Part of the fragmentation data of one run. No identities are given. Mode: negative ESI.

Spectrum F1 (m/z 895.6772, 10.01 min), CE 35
#Peak m/z	intensity
849.5739	9999
795.5662	2208
687.3222	2081
620.4158	2257
567.0830	2430
457.3334	1780
342.1958	1717
293.2673	2446
189.9487	2071
94.9798	1077
93.0930	948

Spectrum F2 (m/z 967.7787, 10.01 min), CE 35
#Peak m/z	intensity
567.1276	7914
502.9075	8886
437.2368	7402
409.9510	8007
365.4388	7734
355.1865	9940
297.8961	9999
255.2314	8417
185.9537	8588
138.9552	7011
134.1228	6757
116.9082	5468
107.9730	6415
106.1384	5112

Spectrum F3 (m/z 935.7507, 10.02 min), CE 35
#Peak m/z	intensity
248.7601	9999
236.8890	9564
209.9555	8861
117.9469	6850
107.9126	5805
103.1302	5966

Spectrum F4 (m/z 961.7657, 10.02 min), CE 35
#Peak m/z	intensity
685.7314	9999
303.2042	6923
301.0025	7655
279.8754	7983
192.1586	6274
166.8931	5688
164.1505	5986
146.8851	5571
140.8442	5463
127.1117	4929
97.1221	3427

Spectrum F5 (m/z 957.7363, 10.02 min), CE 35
#Peak m/z	intensity
836.4902	8334
823.5932	9999
737.4443	7236
428.4434	6738
416.5052	8261
351.4221	7690
312.9212	8075
172.1226	5580
159.8084	7382
120.8980	4816
104.9256	5004
103.0619	4096

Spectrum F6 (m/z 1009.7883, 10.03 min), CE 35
#Peak m/z	intensity
1007.0639	8305
901.7054	8100
360.8575	7397
306.1713	5346
281.2481	9999
277.1007	6401
260.8017	5346
260.7858	6122
256.7757	5610
235.9061	5898
218.9268	6176
162.0501	5253
154.0990	5009
113.9376	4306

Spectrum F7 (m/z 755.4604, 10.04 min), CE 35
#Peak m/z	intensity
709.4543	9999
680.9155	788
619.4047	3318
577.3579	8451
552.8408	695
552.3876	658
398.3356	779
220.8494	600
171.8904	589
128.9583	426
112.9301	514
109.9983	383
106.0705	374
100.8578	381
99.8889	377
91.9273	314

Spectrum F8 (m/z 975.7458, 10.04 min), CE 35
#Peak m/z	intensity
797.5606	9999
701.7922	5341
358.1997	5825
357.0117	6367
314.8033	5849
281.2473	9345
256.2411	5273
125.0467	4328
115.9003	3664

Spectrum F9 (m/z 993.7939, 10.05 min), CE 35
#Peak m/z	intensity
966.1005	5790
907.1871	5195
873.0594	5942
727.1716	6088
283.2627	5122
281.2467	9999
275.8808	4780
222.9603	4257
220.1272	4433
212.7966	4375
204.2020	4206
193.0354	4321
172.1652	3911
136.8786	3811
129.0982	2759
124.8770	3130
108.0317	3015

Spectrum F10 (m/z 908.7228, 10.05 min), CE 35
#Peak m/z	intensity
738.0897	8671
736.8102	8798
388.3476	9999
354.0613	8847
342.0735	9057
299.0804	8232
247.1273	7353
181.8826	8080
178.8921	8573
175.8029	9154
164.1917	7743
122.0186	6259
110.1508	6108
107.9472	5205
98.9825	4580
97.0581	5400

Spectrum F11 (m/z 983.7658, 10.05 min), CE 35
#Peak m/z	intensity
549.8598	9999
450.5364	6288
263.7735	7519
249.8127	7109
213.8710	7114
114.1344	4362

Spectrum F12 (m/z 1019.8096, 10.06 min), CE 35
#Peak m/z	intensity
676.9865	8217
621.0913	9247
539.4477	8930
539.3997	8290
535.5895	9999
511.8592	9023
488.8695	8959
423.0283	7865
418.6840	8564
281.2474	9931
267.3338	7836

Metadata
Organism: Homo sapiens
Instrument: Obitrap ID-X Tribrid
Decomposition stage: Fresh
Method: HILIC, negative ESI, metabolomics
Material: tibial bone
Clinical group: deceased body donor
Time: 2-10 days (fresh, pre-placement)
Study: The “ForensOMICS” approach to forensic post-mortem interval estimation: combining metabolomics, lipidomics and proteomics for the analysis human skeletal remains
